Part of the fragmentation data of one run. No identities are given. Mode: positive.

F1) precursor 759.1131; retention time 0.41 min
mz|Rel. Int.
622.0285|1.00
121.0652|0.33
138.0923|0.20
623.0313|0.13
540.0070|0.04
122.0685|0.03
695.9825|0.02
624.0432|0.02

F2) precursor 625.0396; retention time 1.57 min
mz|Rel. Int.
622.0291|1.00
623.0317|0.18
540.0056|0.10
477.9893|0.04
558.0171|0.03
475.9944|0.02
393.9708|0.02
455.9864|0.02
413.9775|0.01
541.0082|0.01
415.9721|0.01

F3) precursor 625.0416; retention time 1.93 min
mz|Rel. Int.
622.0292|1.00
623.0316|0.17
540.0065|0.11
477.9888|0.04
558.0160|0.03
393.9710|0.02
475.9938|0.02
455.9871|0.02
413.9782|0.01
415.9720|0.01
541.0082|0.01

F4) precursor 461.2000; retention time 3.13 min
mz|Rel. Int.
461.2002|1.00
459.1852|0.36
271.1099|0.03

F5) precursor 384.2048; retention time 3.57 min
mz|Rel. Int.
384.2037|1.00
381.6966|0.23
331.2165|0.22
202.1065|0.21
89.0586|0.14
313.2082|0.12
143.0955|0.10
359.2505|0.10

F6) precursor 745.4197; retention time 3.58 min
mz|Rel. Int.
745.4168|1.00
705.9732|0.03

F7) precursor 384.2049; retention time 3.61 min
mz|Rel. Int.
205.1318|1.00
183.1500|0.25
178.1209|0.18
156.1387|0.13
72.0816|0.04
206.1344|0.04
184.1526|0.04
196.1308|0.03
367.2263|0.02
230.1060|0.02
157.1422|0.02
211.1289|0.01
248.1140|0.01

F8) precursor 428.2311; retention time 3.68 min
mz|Rel. Int.
428.2324|1.00
425.2221|0.22
425.7266|0.16
89.0598|0.10
207.0503|0.06
133.0865|0.05
425.6879|0.05
277.0959|0.04
426.2227|0.04
202.1069|0.04
364.8723|0.04
240.1116|0.04
295.1057|0.03

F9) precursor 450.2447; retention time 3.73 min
mz|Rel. Int.
450.2450|1.00
447.2337|0.20
447.7401|0.19
89.0593|0.09
133.0865|0.07
277.0976|0.07
177.1129|0.06
207.0552|0.05
359.2471|0.05
233.0719|0.04
218.1013|0.04
370.8722|0.04
425.2293|0.03
144.0800|0.03
202.1058|0.03
251.0795|0.03
161.0659|0.03
155.0709|0.03

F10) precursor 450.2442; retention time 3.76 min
mz|Rel. Int.
450.2444|1.00
447.2346|0.24
447.7358|0.15
133.0886|0.10
89.0614|0.09
177.1121|0.09
240.1120|0.08
341.2393|0.08
251.0826|0.08
370.8801|0.07
202.1054|0.06
425.2221|0.06
448.2350|0.05
226.9271|0.05
123.1178|0.05
359.2460|0.05
233.0704|0.04
269.1355|0.04

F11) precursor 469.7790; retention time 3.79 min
mz|Rel. Int.
133.0854|1.00
89.0584|0.80
177.1132|0.69
447.2324|0.64
238.0878|0.58
262.1224|0.51
182.0239|0.46
218.1030|0.44
102.0904|0.42
110.0739|0.40
240.1095|0.39
124.0808|0.37

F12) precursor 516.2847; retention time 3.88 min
mz|Rel. Int.
516.2838|1.00
333.0643|0.13
513.2747|0.10
385.0483|0.08
513.7686|0.06
133.0863|0.06
89.0621|0.06
177.1128|0.05

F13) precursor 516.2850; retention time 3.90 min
mz|Rel. Int.
516.2848|1.00
333.0634|0.22
385.0481|0.14
133.0832|0.11
513.2839|0.09
513.7614|0.08
177.1097|0.08
89.0600|0.07

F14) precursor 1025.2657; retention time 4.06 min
mz|Rel. Int.
318.1674|1.00
199.1075|0.21
120.0823|0.18
171.1116|0.14
319.1718|0.14
185.1644|0.14
300.1567|0.13
465.2370|0.13
213.1610|0.11
129.1027|0.10
221.1120|0.08
466.2333|0.07
282.1451|0.07
86.0977|0.06
1025.2615|0.06
908.9532|0.06
200.1162|0.05
552.2628|0.05

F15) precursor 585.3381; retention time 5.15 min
mz|Rel. Int.
216.1242|1.00
585.3329|0.34
123.1173|0.22
371.2173|0.20
202.1074|0.14
159.0647|0.12
217.1253|0.11
558.0179|0.09
242.1403|0.08
324.2134|0.07
372.2251|0.06
160.0672|0.04

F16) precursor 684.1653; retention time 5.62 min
mz|Rel. Int.
656.1705|1.00
594.1689|0.52
521.1389|0.46
657.1740|0.43
522.1425|0.24
595.1727|0.22
612.1880|0.13
658.1749|0.10
579.1406|0.08
539.1494|0.08
613.1830|0.07
646.1779|0.07
638.1553|0.07
498.1530|0.06
596.1694|0.06
580.1517|0.06
499.1561|0.05
654.1746|0.05

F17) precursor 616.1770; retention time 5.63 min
mz|Rel. Int.
616.1772|1.00
557.1641|0.32
558.1666|0.13
614.1824|0.07
555.1677|0.02
559.1700|0.02
498.1503|0.01
556.1701|0.01
543.1485|0.01

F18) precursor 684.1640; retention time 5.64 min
mz|Rel. Int.
656.1686|1.00
594.1672|0.50
521.1395|0.50
657.1729|0.42
595.1720|0.20
522.1437|0.17
539.1512|0.13
612.1783|0.11
658.1785|0.09
638.1595|0.08
613.1818|0.07
654.1718|0.07
579.1531|0.07
519.1497|0.06
498.1481|0.06
593.1752|0.05
550.1760|0.05
596.1741|0.05

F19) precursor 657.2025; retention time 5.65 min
mz|Rel. Int.
616.1768|1.00
617.1801|0.42
557.1639|0.11
618.1813|0.08
614.1819|0.06
558.1670|0.04
615.1837|0.03
634.1862|0.02
619.1852|0.01

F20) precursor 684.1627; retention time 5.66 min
mz|Rel. Int.
656.1709|1.00
521.1415|0.53
594.1682|0.52
657.1735|0.38
595.1726|0.21
522.1437|0.18
612.1780|0.13
658.1746|0.08
579.1470|0.08
654.1735|0.08
539.1498|0.08
498.1493|0.07
638.1616|0.06
519.1468|0.05
613.1833|0.05
523.1407|0.05
550.1790|0.05
593.1667|0.04

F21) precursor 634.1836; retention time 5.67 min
mz|Rel. Int.
616.1756|1.00
617.1802|0.43
632.1772|0.31
634.1885|0.17
557.1669|0.14
618.1796|0.12
614.1808|0.08
558.1680|0.07
574.1677|0.06
603.6743|0.06
603.1699|0.06
628.1505|0.05
573.1581|0.04
571.1798|0.04
631.1352|0.04
591.1594|0.04
624.1824|0.03
531.1465|0.03

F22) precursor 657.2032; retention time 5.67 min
mz|Rel. Int.
616.1774|1.00
617.1808|0.43
557.1639|0.10
618.1824|0.08
614.1823|0.07
558.1664|0.04
615.1847|0.03
634.1856|0.02
555.1703|0.01

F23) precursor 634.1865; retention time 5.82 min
mz|Rel. Int.
616.1776|1.00
617.1833|0.38
632.1802|0.23
614.1766|0.11
634.1804|0.11
557.1640|0.09
632.1285|0.08
616.1161|0.06
618.1710|0.06
615.1796|0.06
619.1702|0.06
437.1949|0.06
574.1611|0.06
604.1415|0.05
573.1527|0.04
627.1311|0.04

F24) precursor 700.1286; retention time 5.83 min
mz|Rel. Int.
672.1342|1.00
690.1467|0.77
673.1385|0.39
691.1421|0.28
674.1478|0.15
663.1323|0.11
437.1998|0.09
616.1898|0.09
660.1668|0.09
663.6257|0.09
654.1144|0.08
679.1612|0.08
692.1444|0.06
610.1617|0.05
661.1686|0.05
617.1381|0.05
678.1561|0.05
691.0581|0.05

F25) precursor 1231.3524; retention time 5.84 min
mz|Rel. Int.
615.1695|1.00
1231.3485|0.54
616.1724|0.49
571.1787|0.20
617.1778|0.10
1229.3467|0.08
613.1654|0.06
572.1842|0.05
614.1796|0.04
597.1596|0.03
155.0696|0.03
498.1500|0.02
618.1817|0.02
1213.3398|0.02
569.1726|0.02
560.1493|0.02
573.1747|0.02
598.1625|0.02

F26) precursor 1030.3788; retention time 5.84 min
mz|Rel. Int.
616.1753|1.00
617.1793|0.41
618.1765|0.12
614.1654|0.07
155.0708|0.04

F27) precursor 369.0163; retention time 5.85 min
mz|Rel. Int.
337.0764|1.00
97.9671|0.43
346.0802|0.36
133.9897|0.25
325.0766|0.25
58.9623|0.23
338.0728|0.22
329.0604|0.20
323.0610|0.16
115.9773|0.13
136.9928|0.13
355.9475|0.13
328.0708|0.12
348.0749|0.11

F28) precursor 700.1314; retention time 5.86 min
mz|Rel. Int.
690.1440|1.00
672.1334|0.97
673.1376|0.35
691.1465|0.35
674.1436|0.16
692.1560|0.09
654.1240|0.08
688.1558|0.08
663.1360|0.08
616.1877|0.07
679.1624|0.06
660.1404|0.05
663.6332|0.05
660.1790|0.05
670.1384|0.05
628.1449|0.05
655.1340|0.05

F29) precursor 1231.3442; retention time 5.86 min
mz|Rel. Int.
615.1684|1.00
616.1739|0.52
1231.3469|0.47
571.1801|0.20
617.1769|0.15
1229.3448|0.09
572.1776|0.07
613.1713|0.07
614.1757|0.05
598.1589|0.03
498.1503|0.02
618.1830|0.02
155.0714|0.02
597.1601|0.02
573.1810|0.02
1213.3301|0.02
560.1487|0.02
542.1422|0.01

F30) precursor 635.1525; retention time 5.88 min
mz|Rel. Int.
616.1776|1.00
617.1801|0.31
633.1783|0.26
632.1744|0.18
557.1639|0.13
618.1778|0.11
635.1558|0.07
574.1617|0.05
603.6769|0.05
619.1588|0.05
573.1568|0.04
614.1606|0.04
617.0687|0.04

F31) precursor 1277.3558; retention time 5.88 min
mz|Rel. Int.
615.1683|1.00
1231.3463|0.69
1232.3491|0.57
616.1724|0.53
1233.3499|0.19
571.1790|0.17
617.1770|0.16
1229.3551|0.11
1230.3556|0.05
572.1835|0.05
613.1705|0.05
155.0730|0.05
1234.3538|0.04
498.1547|0.03
597.1575|0.03
614.1775|0.03
1232.1980|0.02
560.1552|0.02

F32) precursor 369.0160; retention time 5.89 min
mz|Rel. Int.
337.0743|1.00
346.0792|0.32
97.9683|0.26
115.9794|0.25
336.0710|0.20
58.9624|0.19
329.0583|0.18
133.9877|0.18
328.0646|0.18
325.0784|0.17

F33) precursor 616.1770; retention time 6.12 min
mz|Rel. Int.
616.1774|1.00
557.1638|0.37
558.1661|0.14
614.1802|0.09
555.1654|0.03
559.1666|0.02
572.1501|0.02
498.1518|0.01
540.0042|0.01
556.1745|0.01
543.1498|0.01
499.1584|0.01
573.1556|0.01
558.0172|0.01

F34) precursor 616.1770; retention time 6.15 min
mz|Rel. Int.
616.1777|1.00
557.1638|0.35
558.1668|0.14
614.1811|0.08
559.1682|0.03
555.1689|0.02
498.1518|0.02
540.0062|0.02
572.1514|0.02
556.1723|0.01
543.1495|0.01
558.0184|0.01
477.9876|0.01
455.9843|0.01
499.1566|0.01
475.9935|0.01
393.9735|0.01
573.1518|0.01

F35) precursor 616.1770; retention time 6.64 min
mz|Rel. Int.
616.1783|1.00
557.1653|0.39
558.1669|0.13
540.0045|0.09
477.9918|0.06
614.1850|0.06
558.0162|0.05
475.9981|0.04
393.9711|0.03
559.1652|0.03
555.1652|0.03
455.9883|0.02
498.1541|0.02
331.9560|0.02
351.9598|0.02
415.9723|0.01
247.9345|0.01
395.9679|0.01

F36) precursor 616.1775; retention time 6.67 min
mz|Rel. Int.
616.1769|1.00
557.1623|0.35
558.1680|0.20
540.0063|0.15
477.9858|0.08
614.1827|0.07
558.0167|0.06
555.1667|0.05
393.9707|0.05
475.9923|0.05
415.9726|0.04
413.9796|0.04
455.9925|0.03
559.1701|0.03
331.9550|0.03
614.3314|0.02
395.9728|0.02
457.9875|0.02

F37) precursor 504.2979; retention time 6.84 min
mz|Rel. Int.
283.2639|1.00
284.2674|0.23
504.2982|0.23
102.0898|0.08
380.3143|0.07
285.2710|0.03
142.0854|0.02
222.0419|0.02
104.1082|0.02
381.3082|0.01
184.0739|0.01
461.2671|0.01
85.1028|0.01

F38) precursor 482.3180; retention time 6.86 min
mz|Rel. Int.
283.2635|1.00
284.2672|0.21
341.3056|0.13
342.3109|0.04
285.2758|0.03
482.3156|0.03
244.0859|0.03
85.1032|0.01
97.1017|0.01
310.3097|0.01
81.0712|0.01
402.3535|0.01

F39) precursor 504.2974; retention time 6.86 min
mz|Rel. Int.
283.2637|1.00
504.2961|0.31
284.2666|0.22
473.1992|0.06
102.0917|0.05
341.3012|0.05
206.0724|0.04
380.3207|0.04
164.0069|0.03
285.2693|0.03

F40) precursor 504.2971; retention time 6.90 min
mz|Rel. Int.
283.2636|1.00
504.2961|0.26
284.2682|0.21
473.1922|0.10
102.0909|0.08
283.2108|0.07

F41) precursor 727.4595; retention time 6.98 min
mz|Rel. Int.
727.4626|1.00
184.0724|0.05

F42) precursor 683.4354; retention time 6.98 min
mz|Rel. Int.
683.4338|1.00
341.3069|0.02
656.1697|0.02
597.3276|0.02
128.0311|0.02

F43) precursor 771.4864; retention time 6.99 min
mz|Rel. Int.
771.4868|1.00
184.0735|0.31
194.9997|0.03
185.0807|0.03

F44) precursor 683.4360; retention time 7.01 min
mz|Rel. Int.
683.4332|1.00
487.2768|0.05
104.1071|0.03
546.3547|0.02
184.0755|0.02
488.2856|0.01
547.3527|0.01

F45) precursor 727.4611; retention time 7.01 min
mz|Rel. Int.
727.4603|1.00
184.0751|0.08
339.2891|0.05

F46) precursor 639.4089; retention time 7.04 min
mz|Rel. Int.
639.4084|1.00
184.0729|0.06
455.3430|0.02

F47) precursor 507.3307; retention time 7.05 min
mz|Rel. Int.
507.3296|1.00
461.2637|0.06
462.2652|0.02
155.0730|0.02
341.3061|0.01
195.0040|0.01
134.0589|0.01
505.2855|0.01
421.2235|0.01

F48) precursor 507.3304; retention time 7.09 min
mz|Rel. Int.
507.3289|1.00
309.2809|0.11
461.2638|0.07
367.3205|0.04
462.2668|0.03
341.3098|0.03
155.0110|0.02
505.2794|0.02

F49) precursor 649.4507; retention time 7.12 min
mz|Rel. Int.
649.4508|1.00
184.0721|0.11
647.2004|0.05
647.6954|0.03

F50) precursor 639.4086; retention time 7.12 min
mz|Rel. Int.
639.4084|1.00
184.0744|0.12

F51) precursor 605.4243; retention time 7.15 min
mz|Rel. Int.
605.4229|1.00
184.0724|0.09
487.2779|0.06
506.2937|0.04

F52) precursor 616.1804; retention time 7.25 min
mz|Rel. Int.
616.1765|1.00
557.1641|0.31
540.0056|0.15
558.1669|0.12
477.9929|0.12
475.9886|0.07
415.9718|0.07
614.1932|0.06
558.0172|0.05
393.9890|0.05
391.9670|0.04
555.1633|0.04
413.9706|0.04
331.9515|0.04

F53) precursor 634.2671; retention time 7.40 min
mz|Rel. Int.
311.2944|1.00
634.2683|0.49
510.2834|0.41
312.2969|0.20
204.0304|0.18
368.3521|0.15
511.2837|0.12
142.9390|0.07
369.3561|0.04
313.2986|0.04
512.2894|0.03
226.9531|0.02
534.3296|0.02
511.2327|0.02

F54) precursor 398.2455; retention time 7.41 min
mz|Rel. Int.
398.2463|1.00
331.2118|0.05

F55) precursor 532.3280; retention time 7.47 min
mz|Rel. Int.
311.2954|1.00
532.3290|0.36
312.2993|0.22
102.0918|0.13
408.3441|0.08
313.3018|0.02
409.3493|0.02
222.0423|0.02
142.0841|0.01
146.9716|0.01

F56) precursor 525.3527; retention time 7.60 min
mz|Rel. Int.
525.3510|1.00
133.0859|0.09
89.0609|0.07
184.0729|0.07
339.2155|0.04
327.2005|0.04
506.3660|0.03
317.2063|0.03
341.3082|0.03

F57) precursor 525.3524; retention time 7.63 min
mz|Rel. Int.
525.3532|1.00
184.0751|0.14
311.2951|0.07
523.3276|0.07
327.2010|0.07
89.0582|0.06
133.0868|0.05
341.3070|0.05

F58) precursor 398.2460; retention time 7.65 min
mz|Rel. Int.
398.2449|1.00
184.0740|0.10
311.3002|0.10
119.0871|0.08
159.1167|0.07

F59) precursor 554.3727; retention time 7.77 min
mz|Rel. Int.
554.3749|1.00
184.0737|0.13
426.3225|0.10
340.3182|0.08
447.2889|0.04
299.1949|0.04
417.3269|0.03

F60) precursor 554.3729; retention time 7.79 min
mz|Rel. Int.
554.3726|1.00
184.0745|0.07
426.3206|0.04
226.9524|0.03
426.8204|0.03
551.3663|0.03

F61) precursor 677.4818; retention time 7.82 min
mz|Rel. Int.
677.4828|1.00
184.0727|0.18

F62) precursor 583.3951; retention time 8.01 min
mz|Rel. Int.
583.3944|1.00
558.0230|0.04

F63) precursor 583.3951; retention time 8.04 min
mz|Rel. Int.
583.3939|1.00
447.2895|0.01

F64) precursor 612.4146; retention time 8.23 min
mz|Rel. Int.
612.4152|1.00
557.1651|0.05
135.0476|0.03

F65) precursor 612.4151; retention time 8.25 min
mz|Rel. Int.
612.4156|1.00
283.2653|0.02
610.3978|0.02
557.1582|0.01

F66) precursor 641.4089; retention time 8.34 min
mz|Rel. Int.
641.4078|1.00
639.3948|0.24
638.3831|0.03
134.0549|0.01
437.1900|0.01
301.2137|0.01

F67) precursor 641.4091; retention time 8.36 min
mz|Rel. Int.
641.4073|1.00
639.3941|0.17
311.2984|0.02
638.3898|0.01
184.0732|0.01
301.2141|0.01

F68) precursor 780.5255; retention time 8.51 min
mz|Rel. Int.
184.0741|1.00
780.5230|0.49
146.9838|0.34
722.5523|0.22
599.5066|0.20
723.4977|0.18
725.5073|0.12
598.5567|0.10
577.5201|0.08
579.5415|0.07
600.5061|0.07
724.4941|0.06
778.5026|0.05
601.5296|0.05
86.0971|0.04
164.9944|0.04
777.4676|0.04
726.5174|0.04

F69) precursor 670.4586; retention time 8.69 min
mz|Rel. Int.
670.4578|1.00
447.2928|0.02
389.2537|0.02
505.3331|0.02
667.4212|0.02
311.2969|0.02
175.1331|0.01
226.9546|0.01
622.0333|0.01
117.0952|0.01

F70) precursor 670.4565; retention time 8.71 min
mz|Rel. Int.
670.4592|1.00
311.2969|0.02
226.9522|0.02
175.1351|0.01
313.2037|0.01
622.0223|0.01
563.3768|0.01
447.2829|0.01
283.2666|0.01
505.3366|0.01

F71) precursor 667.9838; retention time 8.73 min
mz|Rel. Int.
311.2975|1.00
622.0432|0.95
184.0742|0.86
447.2922|0.81
226.9574|0.68
389.2478|0.63
665.4219|0.57
621.4254|0.54
158.9651|0.53

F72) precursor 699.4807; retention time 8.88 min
mz|Rel. Int.
699.4816|1.00
311.2965|0.81
312.2999|0.22
696.6492|0.15
697.6494|0.13
226.9550|0.11
184.0763|0.05
674.7751|0.03
674.1050|0.03
674.4483|0.03
427.3162|0.03

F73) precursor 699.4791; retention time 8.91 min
mz|Rel. Int.
699.4803|1.00
311.2966|0.30
696.6534|0.11
312.2995|0.10
697.6539|0.03
329.2394|0.02
226.9525|0.02
389.2513|0.02
696.4542|0.02
184.0727|0.02
175.1337|0.01

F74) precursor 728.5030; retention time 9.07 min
mz|Rel. Int.
728.4997|1.00
184.0753|0.23
339.2924|0.15
252.8735|0.08
158.9641|0.08
320.8614|0.08
589.5535|0.08
307.2968|0.07
226.9526|0.06

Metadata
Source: Mus musculus
MS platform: impact
Preparation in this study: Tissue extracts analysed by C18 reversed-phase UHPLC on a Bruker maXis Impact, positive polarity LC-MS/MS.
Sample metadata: method: C18 RP-UHPLC positive maXis Impact; material: vagina; treatment: Trichomonas colonization
Tags: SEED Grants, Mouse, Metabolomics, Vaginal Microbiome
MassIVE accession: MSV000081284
